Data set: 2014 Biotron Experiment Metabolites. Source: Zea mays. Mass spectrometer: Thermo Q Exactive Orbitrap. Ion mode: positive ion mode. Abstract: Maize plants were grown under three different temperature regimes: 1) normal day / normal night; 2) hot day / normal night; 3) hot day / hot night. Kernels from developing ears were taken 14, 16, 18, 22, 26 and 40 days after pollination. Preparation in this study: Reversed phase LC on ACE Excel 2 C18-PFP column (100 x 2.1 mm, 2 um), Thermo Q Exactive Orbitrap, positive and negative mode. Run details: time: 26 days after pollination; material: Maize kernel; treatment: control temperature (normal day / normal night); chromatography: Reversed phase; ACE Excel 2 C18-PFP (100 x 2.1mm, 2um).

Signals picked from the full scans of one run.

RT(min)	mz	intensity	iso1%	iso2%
16.42	434.2306	3.1e6	25	-
16.54	105.0429	5.3e6	-	-
16.59	105.0429	5.7e6	-	-
16.60	110.0204	4.7e6	-	-
16.62	105.0429	6.2e6	-	-
16.65	101.0715	1.8e7	-	-
16.71	101.0715	2.0e7	-	-
16.72	110.0205	5.0e6	-	-
16.76	101.0714	2.3e7	-	-
16.79	105.0429	1.1e7	-	-
16.80	101.0715	2.6e7	-	-
16.82	101.0715	2.7e7	-	-
16.85	101.0715	2.6e7	-	-
16.89	101.0716	2.9e7	0	-
16.93	84.0644	2.8e6	-	-
16.93	101.0715	2.9e7	-	-
16.96	144.9822	1.7e6	-	-
16.97	101.0715	3.0e7	0	-
17.00	105.0429	1.3e7	-	-
17.02	85.0768	3.4e7	-	-
17.02	111.0922	5.5e6	-	-
17.02	87.0559	4.8e6	-	-
17.02	126.1029	4.5e6	-	-
17.02	128.0822	2.4e6	-	-
17.02	112.0874	2.3e6	-	-
17.02	97.0767	2.0e6	5	-
17.02	140.0819	1.1e7	6	-
17.02	109.0764	2.6e6	6	9
17.03	113.0715	2.9e7	5	-
17.03	197.1034	1.7e6	-	-
17.03	124.0872	2.3e7	-	-
17.05	124.0873	2.6e7	7	-
17.05	122.0718	2.4e6	-	-
17.05	192.1007	1.9e6	8	-
17.05	98.0719	1.8e6	2	-
17.05	99.0559	2.1e7	5	-
17.05	163.0979	2.8e6	8	-
17.05	96.0688	1.6e6	6	-
17.06	121.0639	1.8e6	-	-
17.06	125.0712	1.1e7	6	-
17.06	126.0790	1.7e6	7	-
17.07	81.0455	2.4e7	-	-
17.08	94.0532	6.4e6	-	-
17.09	138.0663	1.6e6	6	-
17.11	94.0533	1.1e7	5	-
17.11	229.1326	1.6e6	11	-
17.11	81.0456	2.5e7	-	-
17.11	98.0482	3.6e6	5	-
17.12	108.0688	6.0e7	7	-
17.12	174.0904	2.5e7	9	-
17.12	167.0931	2.2e7	7	-
17.12	153.0900	9.6e6	7	-
17.12	202.1090	8.9e6	10	-
17.12	84.0564	5.5e6	3	-
17.12	126.0665	3.9e6	6	-
17.12	180.0962	2.4e6	-	-
17.12	111.0796	2.0e6	7	-
17.14	176.1060	6.4e7	9	-
17.14	179.0929	2.9e7	-	-
17.14	112.0636	1.7e7	6	-
17.14	133.0639	1.7e7	7	-
17.14	188.1059	2.1e6	-	-
17.16	82.0533	5.2e6	-	-
17.16	94.0532	3.1e7	-	-
17.17	134.0717	6.1e6	13	-
17.18	79.0299	3.1e6	-	-
17.18	93.0455	2.2e6	-	-
17.20	94.0532	3.2e7	-	-
17.23	81.0456	1.3e7	-	-
17.29	81.0456	1.0e7	-	-
17.29	85.0404	8.0e6	-	-
17.31	81.0456	1.4e7	-	-
17.31	79.0299	3.6e6	-	-
17.34	85.0404	1.1e7	-	-
17.36	94.0532	3.7e7	-	-
17.36	85.0404	1.4e7	-	-
17.38	81.0456	1.2e7	-	-
17.45	94.0532	4.2e7	-	-
17.45	85.0404	1.6e7	-	-
17.45	93.0455	3.2e6	-	-
